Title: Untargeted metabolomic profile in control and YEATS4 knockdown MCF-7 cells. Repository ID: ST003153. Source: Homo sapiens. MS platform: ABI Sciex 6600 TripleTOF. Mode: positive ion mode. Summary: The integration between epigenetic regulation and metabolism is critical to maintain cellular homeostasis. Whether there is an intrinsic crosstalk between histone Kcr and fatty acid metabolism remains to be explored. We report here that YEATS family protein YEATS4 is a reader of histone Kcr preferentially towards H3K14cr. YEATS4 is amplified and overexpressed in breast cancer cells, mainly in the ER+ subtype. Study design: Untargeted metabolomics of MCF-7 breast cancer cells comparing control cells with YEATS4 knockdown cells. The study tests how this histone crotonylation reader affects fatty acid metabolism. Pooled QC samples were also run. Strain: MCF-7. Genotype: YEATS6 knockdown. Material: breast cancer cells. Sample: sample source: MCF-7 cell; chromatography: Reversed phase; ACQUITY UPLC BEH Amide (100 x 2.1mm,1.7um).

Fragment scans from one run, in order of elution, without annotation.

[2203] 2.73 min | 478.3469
44.051 | 4; 46.010 | 4; 49.957 | 4; 86.096 | 7; 104.111 | 26; 112.839 | 4; 115.068 | 4; 117.082 | 4; 124.997 | 4; 136.064 | 44; 137.067 | 7; 138.037 | 4; 141.040 | 7; 181.032 | 7; 184.079 | 7; 186.901 | 4; 240.108 | 11; 268.110 | 7; 269.116 | 19; 337.288 | 7; 339.177 | 7; 478.348 | 100

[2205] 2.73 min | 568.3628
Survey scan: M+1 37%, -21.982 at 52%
60.082 | 1; 86.099 | 3; 104.109 | 46; 136.062 | 1; 184.079 | 100; 258.121 | 2; 433.134 | 2; 509.294 | 1; 550.349 | 13; 568.370 | 46

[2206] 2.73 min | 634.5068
104.108 | 84; 143.075 | 15; 156.902 | 8; 157.856 | 8; 180.977 | 8; 183.830 | 8; 184.074 | 100; 184.969 | 15; 188.227 | 8; 197.224 | 8; 199.217 | 8; 400.691 | 15; 459.267 | 15; 481.815 | 15; 506.263 | 15; 516.327 | 30; 518.341 | 30; 550.353 | 23; 568.357 | 80; 591.847 | 15; 616.514 | 15; 617.463 | 15

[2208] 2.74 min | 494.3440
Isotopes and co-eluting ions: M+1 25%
86.098 | 2; 125.005 | 1; 184.081 | 100; 494.349 | 2

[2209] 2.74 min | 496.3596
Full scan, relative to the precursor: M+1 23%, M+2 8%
86.098 | 2; 184.079 | 100; 185.082 | 2; 186.081 | 1; 496.354 | 2

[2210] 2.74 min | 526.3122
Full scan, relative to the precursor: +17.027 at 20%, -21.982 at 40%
44.052 | 2; 79.056 | 2; 86.098 | 3; 91.064 | 2; 93.070 | 3; 95.093 | 2; 104.109 | 11; 105.111 | 9; 107.084 | 3; 119.090 | 2; 133.108 | 2; 145.104 | 2; 155.073 | 2; 184.078 | 100; 185.078 | 13; 186.083 | 8; 258.121 | 2; 385.288 | 45; 478.342 | 2; 496.357 | 5; 508.393 | 6

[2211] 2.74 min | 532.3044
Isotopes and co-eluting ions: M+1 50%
46.067 | 20; 51.979 | 20; 79.099 | 20; 89.008 | 40; 104.107 | 60; 105.003 | 20; 105.846 | 20; 136.066 | 20; 143.018 | 80; 161.029 | 40; 162.964 | 60; 170.115 | 20; 184.079 | 80; 185.076 | 20; 208.844 | 20; 236.023 | 20; 329.224 | 60; 385.288 | 100; 391.331 | 40; 473.226 | 80; 526.403 | 80; 532.304 | 60

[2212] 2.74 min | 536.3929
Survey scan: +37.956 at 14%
60.081 | 3; 73.049 | 3; 86.098 | 3; 104.108 | 64; 136.066 | 4; 147.068 | 6; 149.045 | 3; 184.079 | 100; 207.046 | 4; 221.099 | 3; 223.072 | 4; 258.123 | 3; 268.119 | 4; 281.066 | 24; 326.974 | 3; 341.035 | 5; 395.370 | 5; 415.044 | 8; 503.137 | 7; 518.385 | 19; 532.314 | 3; 536.387 | 70

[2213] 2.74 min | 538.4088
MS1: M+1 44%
73.049 | 5; 104.109 | 64; 124.856 | 2; 125.007 | 2; 136.067 | 2; 147.075 | 5; 149.069 | 7; 169.950 | 2; 184.081 | 80; 185.080 | 5; 186.081 | 5; 223.067 | 5; 258.121 | 5; 281.064 | 10; 282.064 | 5; 283.061 | 7; 417.050 | 10; 505.138 | 5; 518.382 | 7; 520.397 | 18; 536.397 | 18; 538.411 | 100

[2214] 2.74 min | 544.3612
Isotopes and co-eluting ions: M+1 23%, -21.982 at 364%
86.099 | 4; 104.108 | 20; 136.066 | 6; 137.067 | 3; 184.079 | 100; 408.144 | 2; 409.155 | 6; 485.283 | 6; 526.351 | 5; 538.404 | 1; 544.362 | 22

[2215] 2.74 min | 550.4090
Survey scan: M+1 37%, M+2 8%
86.098 | 2; 104.109 | 58; 184.079 | 69; 258.118 | 2; 367.334 | 2; 532.401 | 12; 544.365 | 1; 550.412 | 100

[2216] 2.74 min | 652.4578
74.038 | 3; 86.098 | 3; 104.107 | 12; 118.840 | 3; 166.049 | 1; 177.133 | 1; 184.076 | 25; 189.026 | 1; 191.076 | 1; 193.228 | 1; 198.981 | 1; 202.181 | 1; 213.145 | 1; 258.112 | 3; 333.225 | 3; 340.045 | 4; 345.838 | 3; 532.388 | 20; 550.415 | 100; 579.207 | 3; 634.467 | 3; 652.462 | 12

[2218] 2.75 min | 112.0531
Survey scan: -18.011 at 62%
42.033 | 29; 43.022 | 10; 52.018 | 20; 54.034 | 10; 56.048 | 10; 57.055 | 10; 64.020 | 10; 67.031 | 29; 68.015 | 39; 69.046 | 20; 71.024 | 10; 81.050 | 20; 82.050 | 29; 83.058 | 54; 84.064 | 29; 91.049 | 10; 92.957 | 10; 94.048 | 29; 95.026 | 100; 101.911 | 10; 106.970 | 10; 112.053 | 29

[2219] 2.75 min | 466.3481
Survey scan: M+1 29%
44.051 | 2; 58.069 | 1; 60.083 | 1; 71.074 | 1; 85.033 | 1; 86.098 | 9; 104.111 | 30; 111.114 | 1; 116.892 | 1; 125.003 | 3; 136.067 | 1; 149.142 | 1; 166.067 | 2; 181.032 | 6; 184.078 | 5; 223.141 | 1; 240.108 | 8; 294.324 | 2; 312.339 | 1; 448.346 | 1; 466.345 | 100

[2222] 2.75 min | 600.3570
42.994 | 3; 60.081 | 3; 68.007 | 3; 86.100 | 3; 104.109 | 43; 136.061 | 2; 182.092 | 3; 184.078 | 53; 185.164 | 3; 258.121 | 3; 261.248 | 3; 262.057 | 100; 268.849 | 3; 291.022 | 3; 339.307 | 5; 342.358 | 3; 362.098 | 3; 492.370 | 5; 510.376 | 11; 539.321 | 3; 578.598 | 3; 582.414 | 8

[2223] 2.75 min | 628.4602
73.057 | 3; 86.099 | 3; 104.111 | 37; 105.114 | 4; 158.201 | 1; 161.083 | 1; 165.991 | 1; 178.171 | 1; 184.079 | 48; 185.076 | 3; 185.221 | 1; 186.089 | 3; 262.060 | 4; 344.084 | 3; 362.106 | 6; 364.093 | 3; 514.068 | 3; 569.403 | 3; 576.990 | 3; 600.436 | 6; 610.460 | 16; 628.460 | 100

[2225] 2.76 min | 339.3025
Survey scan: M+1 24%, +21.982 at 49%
69.072 | 100; 83.089 | 100; 97.106 | 50; 121.109 | 50; 137.041 | 50; 144.817 | 50; 157.047 | 50; 177.229 | 50; 210.937 | 50; 212.946 | 43; 213.190 | 43; 214.217 | 43; 214.781 | 43; 217.998 | 50; 220.798 | 43; 222.128 | 43; 247.089 | 50; 251.864 | 50; 316.048 | 50; 320.717 | 50; 322.184 | 50; 322.295 | 50

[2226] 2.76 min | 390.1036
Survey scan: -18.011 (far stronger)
61.906 | 2; 64.070 | 2; 65.997 | 2; 97.040 | 5; 119.036 | 5; 123.000 | 2; 133.094 | 2; 136.066 | 100; 137.058 | 2; 156.074 | 2; 178.077 | 2; 178.879 | 2; 179.022 | 2; 204.852 | 5; 208.130 | 2; 214.041 | 2; 219.020 | 5; 237.036 | 5; 240.053 | 2; 246.096 | 2; 253.159 | 2; 258.055 | 5

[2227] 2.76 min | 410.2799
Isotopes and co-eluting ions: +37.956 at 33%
44.050 | 35; 97.030 | 18; 136.069 | 88; 137.061 | 18; 162.058 | 18; 217.134 | 18; 221.258 | 18; 238.256 | 100; 241.825 | 18; 256.275 | 35; 256.964 | 15; 259.235 | 15; 261.069 | 15; 263.135 | 15; 275.720 | 18; 300.755 | 18; 310.268 | 18; 335.406 | 18; 336.238 | 18; 347.248 | 18; 392.293 | 18; 410.282 | 35

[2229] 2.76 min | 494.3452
86.099 | 2; 125.002 | 1; 184.080 | 100; 494.350 | 2

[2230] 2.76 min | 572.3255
60.082 | 1; 86.098 | 3; 104.107 | 4; 125.000 | 1; 136.064 | 10; 184.080 | 100; 262.058 | 11; 311.274 | 1; 364.332 | 1; 476.325 | 3; 494.356 | 3; 513.314 | 1; 554.320 | 1

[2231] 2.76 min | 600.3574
68.061 | 3; 86.096 | 5; 104.108 | 58; 105.106 | 3; 123.120 | 3; 136.066 | 5; 161.813 | 5; 166.072 | 3; 177.113 | 3; 182.087 | 5; 184.078 | 49; 185.086 | 3; 186.081 | 3; 198.818 | 3; 202.974 | 3; 232.941 | 3; 235.856 | 3; 262.060 | 100; 339.294 | 8; 344.092 | 5; 582.428 | 17; 598.585 | 5

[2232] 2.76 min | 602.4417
60.083 | 18; 86.095 | 9; 96.907 | 9; 104.110 | 99; 121.933 | 9; 136.067 | 9; 182.094 | 9; 184.083 | 59; 185.082 | 18; 228.061 | 9; 230.007 | 9; 242.113 | 18; 245.306 | 9; 249.752 | 9; 262.058 | 71; 264.059 | 74; 295.144 | 9; 339.294 | 18; 503.213 | 18; 544.372 | 27; 584.445 | 18; 600.419 | 100

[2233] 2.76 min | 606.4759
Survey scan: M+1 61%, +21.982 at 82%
41.066 | 5; 60.083 | 5; 61.006 | 5; 71.005 | 5; 86.096 | 5; 104.110 | 77; 134.171 | 5; 138.113 | 11; 138.847 | 5; 148.036 | 5; 184.081 | 81; 244.967 | 5; 264.038 | 5; 286.114 | 5; 293.977 | 5; 308.736 | 5; 546.282 | 11; 548.294 | 11; 563.343 | 11; 588.464 | 16; 602.369 | 32; 606.481 | 100

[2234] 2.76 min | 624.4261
65.025 | 11; 104.108 | 44; 118.031 | 11; 136.064 | 33; 137.039 | 11; 140.080 | 11; 184.080 | 54; 207.032 | 11; 221.095 | 22; 222.763 | 11; 225.813 | 11; 261.201 | 11; 262.055 | 11; 265.044 | 22; 272.797 | 11; 275.860 | 11; 278.269 | 11; 282.980 | 11; 295.122 | 11; 362.104 | 11; 606.484 | 33; 624.422 | 100

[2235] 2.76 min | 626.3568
58.049 | 2; 86.102 | 4; 104.110 | 100; 125.011 | 2; 136.072 | 2; 142.972 | 2; 166.070 | 2; 180.031 | 2; 184.080 | 97; 196.867 | 2; 208.101 | 2; 247.030 | 2; 258.123 | 4; 262.062 | 2; 266.123 | 2; 285.005 | 2; 288.053 | 2; 302.273 | 2; 344.102 | 4; 362.101 | 34; 608.428 | 30; 624.345 | 4

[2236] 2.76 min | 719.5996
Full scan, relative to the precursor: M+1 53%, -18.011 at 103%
100.883 | 3; 104.111 | 11; 116.076 | 3; 136.069 | 6; 184.078 | 100; 185.088 | 3; 202.914 | 3; 236.260 | 3; 258.121 | 3; 261.723 | 3; 266.105 | 3; 288.026 | 3; 295.995 | 3; 340.060 | 3; 344.063 | 3; 361.117 | 3; 362.114 | 3; 372.090 | 3; 465.359 | 6; 608.452 | 8; 626.443 | 64; 719.591 | 25

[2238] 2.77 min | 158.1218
41.014 | 7; 44.053 | 14; 57.070 | 7; 58.897 | 7; 59.049 | 7; 64.935 | 7; 67.054 | 7; 69.073 | 7; 70.071 | 7; 74.934 | 7; 77.042 | 14; 78.004 | 7; 86.094 | 7; 88.089 | 7; 103.063 | 7; 107.121 | 7; 112.065 | 7; 117.042 | 7; 128.061 | 7; 129.065 | 14; 130.073 | 100; 131.076 | 7

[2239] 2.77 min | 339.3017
43.054 | 50; 55.052 | 50; 57.032 | 100; 67.058 | 50; 69.073 | 100; 81.071 | 100; 83.087 | 100; 86.009 | 50; 95.089 | 100; 97.062 | 50; 99.113 | 50; 109.101 | 100; 111.087 | 50; 122.000 | 50; 123.120 | 50; 130.069 | 50; 132.072 | 50; 137.064 | 50; 140.015 | 50; 147.063 | 50; 154.175 | 50; 165.121 | 50

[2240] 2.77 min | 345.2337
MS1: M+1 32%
55.043 | 15; 56.050 | 61; 73.010 | 15; 87.101 | 30; 95.088 | 15; 97.103 | 30; 100.043 | 15; 105.881 | 15; 107.087 | 15; 109.105 | 15; 113.049 | 15; 121.102 | 30; 134.854 | 15; 136.066 | 30; 210.193 | 100; 227.154 | 30; 254.214 | 30; 265.181 | 46; 282.189 | 46; 300.209 | 46; 328.198 | 46; 345.229 | 46

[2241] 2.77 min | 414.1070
92.011 | 4; 109.054 | 4; 119.035 | 4; 122.996 | 4; 123.116 | 4; 136.067 | 100; 137.072 | 4; 153.137 | 4; 177.016 | 4; 199.983 | 4; 201.000 | 4; 231.059 | 4; 243.747 | 4; 276.082 | 4; 282.198 | 4; 283.158 | 4; 301.213 | 4; 332.023 | 4; 345.232 | 4; 363.415 | 4; 396.094 | 4; 399.308 | 4

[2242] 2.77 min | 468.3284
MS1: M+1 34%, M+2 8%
60.081 | 2; 86.100 | 3; 104.111 | 1; 125.002 | 3; 136.069 | 12; 137.067 | 1; 184.080 | 100; 258.125 | 1; 285.259 | 2; 327.312 | 2; 450.315 | 2; 468.332 | 2

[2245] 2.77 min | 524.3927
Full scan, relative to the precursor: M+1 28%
86.099 | 3; 104.110 | 81; 105.113 | 4; 184.080 | 100; 185.080 | 5; 186.085 | 3; 258.123 | 2; 341.311 | 2; 506.380 | 13; 524.390 | 85

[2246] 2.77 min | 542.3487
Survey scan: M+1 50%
60.082 | 1; 86.095 | 2; 104.111 | 43; 105.113 | 1; 136.064 | 8; 166.065 | 1; 184.081 | 72; 185.082 | 3; 186.089 | 2; 258.123 | 2; 341.321 | 4; 389.135 | 2; 407.142 | 5; 506.374 | 19; 522.759 | 1; 524.393 | 100; 542.344 | 6

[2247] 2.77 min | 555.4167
48.019 | 2; 60.085 | 2; 61.945 | 2; 86.100 | 2; 89.065 | 2; 104.107 | 7; 114.060 | 2; 125.011 | 2; 133.095 | 2; 136.067 | 2; 138.159 | 2; 155.077 | 2; 155.811 | 2; 184.081 | 100; 185.940 | 2; 186.081 | 2; 215.002 | 2; 228.129 | 2; 258.123 | 2; 270.966 | 2; 524.409 | 3; 542.361 | 3

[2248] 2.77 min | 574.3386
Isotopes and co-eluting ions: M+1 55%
86.892 | 13; 104.110 | 92; 136.066 | 27; 158.919 | 13; 184.076 | 86; 199.118 | 13; 208.917 | 13; 262.060 | 100; 264.064 | 13; 313.293 | 13; 380.723 | 13; 402.965 | 13; 438.218 | 13; 477.129 | 13; 478.327 | 13; 496.358 | 13; 497.445 | 13; 513.995 | 13; 515.296 | 13; 516.302 | 13; 556.386 | 27; 574.344 | 96

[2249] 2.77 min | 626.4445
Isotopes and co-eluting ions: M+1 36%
66.894 | 4; 67.060 | 4; 86.096 | 11; 104.111 | 76; 119.049 | 4; 136.061 | 4; 166.069 | 7; 184.081 | 82; 222.877 | 4; 244.819 | 4; 258.100 | 4; 262.051 | 4; 266.100 | 11; 285.017 | 4; 288.057 | 7; 291.202 | 4; 295.115 | 4; 344.084 | 11; 362.101 | 57; 574.434 | 11; 608.438 | 14; 626.446 | 100

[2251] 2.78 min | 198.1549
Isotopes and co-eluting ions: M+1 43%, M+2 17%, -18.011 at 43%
44.016 | 11; 59.940 | 11; 69.075 | 11; 71.083 | 11; 74.933 | 100; 88.094 | 11; 93.069 | 11; 98.978 | 21; 106.849 | 21; 110.073 | 11; 115.958 | 11; 137.051 | 9; 139.081 | 11; 140.115 | 9; 142.962 | 9; 143.063 | 9; 144.935 | 9; 146.035 | 9; 148.144 | 9; 150.143 | 9; 152.147 | 9; 152.946 | 9

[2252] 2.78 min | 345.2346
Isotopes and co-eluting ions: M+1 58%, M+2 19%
47.905 | 9; 56.051 | 80; 73.017 | 9; 74.930 | 9; 79.059 | 9; 81.071 | 9; 86.098 | 9; 87.021 | 9; 91.059 | 18; 95.085 | 9; 97.077 | 9; 113.042 | 18; 133.108 | 18; 136.066 | 27; 151.068 | 18; 210.195 | 100; 265.168 | 27; 282.198 | 46; 300.214 | 37; 301.238 | 18; 327.218 | 18; 328.208 | 27

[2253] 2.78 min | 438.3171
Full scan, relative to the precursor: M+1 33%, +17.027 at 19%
44.052 | 22; 89.041 | 7; 96.040 | 7; 133.098 | 7; 136.067 | 7; 155.016 | 15; 155.182 | 7; 184.072 | 7; 198.058 | 15; 210.191 | 15; 266.300 | 100; 281.849 | 7; 284.311 | 22; 300.195 | 7; 345.235 | 15; 355.096 | 7; 364.278 | 15; 402.080 | 15; 420.306 | 22; 422.995 | 7; 425.059 | 7; 438.318 | 22

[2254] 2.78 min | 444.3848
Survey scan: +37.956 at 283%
60.083 | 12; 80.952 | 12; 85.033 | 36; 86.886 | 12; 97.135 | 12; 136.059 | 12; 145.062 | 12; 167.024 | 12; 185.128 | 12; 192.951 | 12; 207.087 | 12; 213.246 | 12; 246.291 | 12; 256.165 | 12; 266.256 | 12; 284.303 | 12; 295.308 | 12; 311.111 | 12; 317.995 | 12; 331.224 | 12; 395.935 | 24; 444.388 | 100

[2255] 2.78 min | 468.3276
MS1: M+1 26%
60.085 | 1; 86.096 | 6; 104.112 | 1; 125.007 | 1; 136.064 | 8; 184.082 | 100; 285.250 | 2; 327.302 | 1; 450.312 | 2

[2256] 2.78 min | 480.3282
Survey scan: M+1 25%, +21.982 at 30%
44.050 | 2; 69.070 | 3; 81.074 | 1; 83.086 | 2; 95.087 | 2; 97.103 | 2; 104.110 | 2; 109.105 | 1; 121.108 | 2; 135.121 | 1; 149.136 | 1; 184.080 | 6; 247.246 | 2; 265.262 | 1; 308.306 | 1; 339.304 | 100

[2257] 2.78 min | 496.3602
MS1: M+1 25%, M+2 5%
60.082 | 1; 86.099 | 2; 104.110 | 34; 184.080 | 100; 258.121 | 1; 313.289 | 2; 339.304 | 4; 478.349 | 5; 496.361 | 22

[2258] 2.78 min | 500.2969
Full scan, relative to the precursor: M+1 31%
44.051 | 2; 60.084 | 2; 69.073 | 2; 79.054 | 2; 86.098 | 3; 91.061 | 2; 104.108 | 26; 107.086 | 2; 109.104 | 2; 117.076 | 2; 119.090 | 2; 121.109 | 2; 125.002 | 2; 133.105 | 2; 136.066 | 3; 159.123 | 2; 184.080 | 100; 258.114 | 2; 313.294 | 3; 359.272 | 11; 478.355 | 21; 496.364 | 65

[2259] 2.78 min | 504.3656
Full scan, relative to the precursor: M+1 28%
44.047 | 6; 85.068 | 6; 86.095 | 22; 93.075 | 11; 109.099 | 6; 123.117 | 6; 128.846 | 6; 151.050 | 42; 161.142 | 11; 183.025 | 11; 184.085 | 6; 185.048 | 6; 203.192 | 6; 205.204 | 6; 258.067 | 11; 339.074 | 17; 359.288 | 17; 363.300 | 50; 384.092 | 22; 445.301 | 11; 461.260 | 11; 504.371 | 100

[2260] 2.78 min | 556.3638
44.053 | 10; 69.901 | 5; 81.072 | 5; 95.088 | 10; 104.115 | 10; 121.103 | 5; 131.091 | 5; 133.087 | 10; 135.120 | 5; 136.069 | 5; 146.971 | 5; 154.048 | 5; 173.139 | 10; 184.078 | 72; 185.090 | 14; 304.138 | 10; 363.303 | 10; 384.335 | 10; 415.333 | 100; 445.298 | 10; 504.365 | 28; 538.365 | 10

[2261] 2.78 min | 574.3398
86.095 | 5; 104.111 | 46; 128.896 | 5; 136.064 | 22; 184.083 | 27; 184.971 | 5; 185.082 | 5; 191.084 | 5; 244.039 | 5; 262.058 | 79; 264.002 | 5; 272.804 | 5; 313.284 | 11; 324.749 | 5; 327.023 | 5; 334.763 | 5; 340.317 | 5; 341.945 | 11; 398.660 | 5; 415.345 | 22; 556.400 | 16; 574.347 | 100

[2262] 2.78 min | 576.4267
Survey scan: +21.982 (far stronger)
87.908 | 9; 104.110 | 92; 105.113 | 9; 125.005 | 9; 136.069 | 18; 165.060 | 9; 184.082 | 74; 185.078 | 9; 198.904 | 9; 225.851 | 9; 258.103 | 9; 262.069 | 9; 263.037 | 9; 264.057 | 18; 265.259 | 9; 405.689 | 9; 515.172 | 56; 518.354 | 27; 540.262 | 18; 558.414 | 37; 574.337 | 46; 576.430 | 100

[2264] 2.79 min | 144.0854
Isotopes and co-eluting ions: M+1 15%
41.947 | 3; 53.043 | 3; 65.043 | 7; 67.043 | 7; 75.023 | 7; 77.041 | 17; 79.111 | 3; 89.042 | 10; 90.050 | 3; 91.060 | 30; 103.057 | 14; 115.059 | 100; 116.062 | 14; 117.073 | 96; 118.071 | 7; 126.051 | 3; 127.058 | 17; 128.053 | 14; 129.066 | 3; 133.098 | 3; 142.075 | 10; 144.085 | 45

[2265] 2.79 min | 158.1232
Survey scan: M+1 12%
41.040 | 9; 56.053 | 9; 57.070 | 9; 70.068 | 9; 71.053 | 9; 74.941 | 9; 77.039 | 17; 84.045 | 9; 86.102 | 9; 87.911 | 9; 91.055 | 9; 99.055 | 9; 102.095 | 17; 103.060 | 17; 112.083 | 9; 115.064 | 17; 117.074 | 17; 127.061 | 9; 128.018 | 9; 130.069 | 100; 143.073 | 43; 144.087 | 17

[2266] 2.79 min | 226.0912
54.027 | 3; 55.018 | 3; 61.918 | 3; 69.072 | 6; 70.030 | 3; 76.045 | 3; 79.056 | 3; 81.045 | 3; 82.064 | 3; 85.036 | 3; 94.041 | 6; 95.026 | 14; 96.047 | 3; 107.053 | 9; 110.066 | 3; 112.052 | 100; 120.052 | 6; 123.058 | 6; 124.052 | 6; 130.065 | 3; 147.068 | 3; 181.170 | 6

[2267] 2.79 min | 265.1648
51.047 | 4; 54.059 | 4; 56.050 | 7; 71.064 | 4; 72.083 | 4; 76.021 | 4; 77.045 | 4; 82.070 | 7; 93.073 | 7; 102.041 | 4; 103.060 | 7; 112.010 | 4; 114.042 | 11; 116.017 | 4; 119.040 | 4; 120.085 | 100; 122.073 | 4; 136.066 | 61; 148.068 | 11; 196.970 | 14; 223.986 | 34; 232.097 | 7

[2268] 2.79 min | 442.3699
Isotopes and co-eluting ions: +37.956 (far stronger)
50.070 | 15; 59.048 | 15; 85.030 | 100; 89.069 | 15; 91.055 | 30; 101.061 | 15; 103.040 | 30; 109.102 | 30; 120.083 | 30; 123.120 | 15; 136.062 | 45; 145.055 | 30; 157.863 | 15; 162.067 | 30; 168.211 | 15; 180.932 | 15; 192.832 | 15; 196.976 | 30; 217.932 | 15; 221.239 | 15; 231.898 | 15; 259.871 | 15

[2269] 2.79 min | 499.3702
53.925 | 10; 60.083 | 10; 81.071 | 10; 86.096 | 20; 87.054 | 10; 104.112 | 69; 105.117 | 20; 106.109 | 10; 121.068 | 10; 136.066 | 20; 184.078 | 50; 185.078 | 50; 186.085 | 93; 187.099 | 20; 200.131 | 10; 202.238 | 10; 202.932 | 10; 224.739 | 10; 233.845 | 10; 442.364 | 40; 481.362 | 30; 499.371 | 100

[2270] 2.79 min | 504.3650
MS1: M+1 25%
44.050 | 5; 81.074 | 5; 86.100 | 10; 93.923 | 5; 104.105 | 5; 120.840 | 5; 131.089 | 5; 133.074 | 5; 151.052 | 10; 155.040 | 5; 163.022 | 5; 167.153 | 5; 178.098 | 5; 184.076 | 5; 185.042 | 5; 311.076 | 10; 339.082 | 19; 362.307 | 10; 363.300 | 54; 412.083 | 10; 445.277 | 19; 504.362 | 100

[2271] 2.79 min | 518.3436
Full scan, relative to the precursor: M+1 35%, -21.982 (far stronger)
86.100 | 27; 104.107 | 81; 125.101 | 9; 136.066 | 44; 137.068 | 9; 145.099 | 9; 146.990 | 9; 159.075 | 18; 178.034 | 9; 183.086 | 9; 184.080 | 97; 188.102 | 9; 229.169 | 9; 268.119 | 18; 313.289 | 36; 339.074 | 18; 363.300 | 18; 381.318 | 18; 457.225 | 18; 459.261 | 100; 504.365 | 44; 518.348 | 44

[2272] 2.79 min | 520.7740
60.082 | 2; 71.070 | 1; 86.098 | 8; 104.110 | 29; 105.116 | 2; 125.000 | 4; 136.074 | 2; 164.875 | 2; 166.069 | 2; 184.082 | 100; 185.080 | 9; 195.069 | 1; 205.982 | 1; 215.216 | 1; 223.074 | 1; 252.034 | 1; 258.119 | 2; 263.979 | 1; 337.273 | 2; 502.359 | 4; 503.358 | 4; 518.341 | 3

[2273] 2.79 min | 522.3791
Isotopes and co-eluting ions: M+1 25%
86.099 | 3; 104.111 | 76; 184.082 | 100; 258.119 | 2; 339.304 | 1; 504.365 | 13; 522.377 | 84

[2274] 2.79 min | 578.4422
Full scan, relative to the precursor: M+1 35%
86.098 | 1; 104.110 | 31; 184.080 | 55; 258.119 | 2; 339.307 | 2; 504.365 | 16; 522.381 | 100; 578.440 | 3
